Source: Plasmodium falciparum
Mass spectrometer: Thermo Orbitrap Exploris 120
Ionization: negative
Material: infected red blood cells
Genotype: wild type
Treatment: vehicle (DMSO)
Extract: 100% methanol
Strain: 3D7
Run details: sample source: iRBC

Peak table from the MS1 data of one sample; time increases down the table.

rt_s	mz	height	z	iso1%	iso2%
189	827.592	7.5e4	-	-	-
190	144.111	2.2e5	-	-	-
190	257.176	1.2e5	-	-	-
190	256.192	1.0e5	-	-	-
190	226.181	1.0e5	-	-	-
191	674.485	3.8e5	-	-	-
191	582.342	3.5e5	-	-	-
191	211.098	3.0e5	-	-	-
191	177.092	2.5e5	-	-	-
191	257.155	1.7e5	-	-	-
191	818.595	1.3e5	-	-	-
191	752.553	1.2e5	-	-	-
191	580.326	1.1e5	-	-	-
191	1008.735	9.4e4	-	-	-
191	272.187	9.1e4	-	-	-
191	568.362	7.8e4	-	-	-
192	584.357	1.6e5	1	36	-
192	94.290	1.6e5	-	-	-
193	851.612	1.7e5	-	-	-
193	566.552	8.7e4	-	-	-
194	556.326	3.4e5	1	39	-
194	478.294	2.8e5	1	41	-
194	439.256	1.4e5	-	-	-
194	141.092	1.4e5	-	-	-
194	1033.748	8.7e4	-	-	-
194	690.499	7.7e4	-	-	-
194	718.530	6.5e5	-	-	-
194	452.278	3.4e5	-	-	-
194	79.615	2.9e5	-	-	-
194	526.315	2.0e5	-	-	-
194	779.580	1.1e5	-	-	-
194	284.114	8.7e4	-	-	-
194	128.035	7.0e4	-	-	-
195	281.239	1.3e5	-	-	-
195	778.540	7.8e4	-	-	-
196	476.278	1.5e5	-	-	-
196	249.171	1.2e5	-	-	-
196	164.072	1.0e5	-	-	-
197	224.093	2.5e5	-	-	-
197	448.307	2.3e5	1	46	-
197	155.108	1.6e5	-	-	-
197	583.345	1.2e5	-	-	-
197	285.207	6.9e4	-	-	-
198	163.076	4.4e5	-	-	-
198	238.108	3.2e5	-	-	-
198	540.331	2.0e5	-	-	-
198	391.285	1.5e5	-	-	-
198	829.608	1.2e5	-	-	-
198	645.450	8.1e4	-	-	-
199	114.936	3.5e5	-	-	-
199	955.689	1.2e5	1	61	-
199	247.155	1.1e5	-	-	-
199	161.045	1.1e5	-	-	-
199	797.564	8.8e4	-	-	-
199	99.009	8.7e4	-	-	-
201	255.114	2.4e5	-	-	-
201	185.118	1.7e5	-	-	-
201	268.083	1.5e5	-	-	-
201	137.027	1.3e5	-	-	-
201	271.167	1.2e5	-	-	-
201	196.062	8.0e4	-	-	-
201	92.022	6.9e4	-	-	-
202	75.278	1.6e5	-	-	-
202	590.331	1.3e5	-	-	-
203	757.552	7.0e5	1	48	-
203	648.337	3.9e5	-	-	-
203	213.113	3.2e5	-	-	-
203	201.113	3.0e5	-	-	-
203	183.103	2.7e5	-	-	-
203	639.344	2.6e5	-	-	-
203	606.326	2.6e5	-	-	-
203	159.103	2.3e5	-	-	-
203	197.082	2.2e5	-	-	-
203	243.171	2.0e5	-	-	-
203	217.108	1.8e5	-	-	-
203	203.129	1.5e5	-	-	-
203	221.082	8.6e4	-	-	-
203	181.087	8.0e4	-	-	-
203	173.082	7.9e4	-	-	-
204	238.072	7.1e5	-	-	-
204	468.246	6.9e5	-	-	-
204	391.151	6.9e5	-	-	-
204	407.280	5.9e5	-	-	-
204	243.160	5.3e5	-	-	-
204	351.218	5.0e5	-	-	-
204	287.150	4.7e5	-	-	-
204	413.241	4.3e5	-	-	-
204	408.225	4.2e5	-	-	-
204	187.098	4.1e5	-	-	-
204	261.134	4.0e5	-	-	-
204	464.302	4.0e5	-	-	-
204	370.235	3.8e5	-	-	-
204	157.087	3.8e5	-	-	-
204	197.155	3.7e5	-	-	-
204	227.092	3.7e5	-	-	-
204	199.098	3.3e5	-	-	-
204	211.098	3.2e5	-	-	-
204	331.187	3.1e5	-	-	-
204	259.119	3.1e5	-	-	-
204	273.134	3.0e5	-	-	-
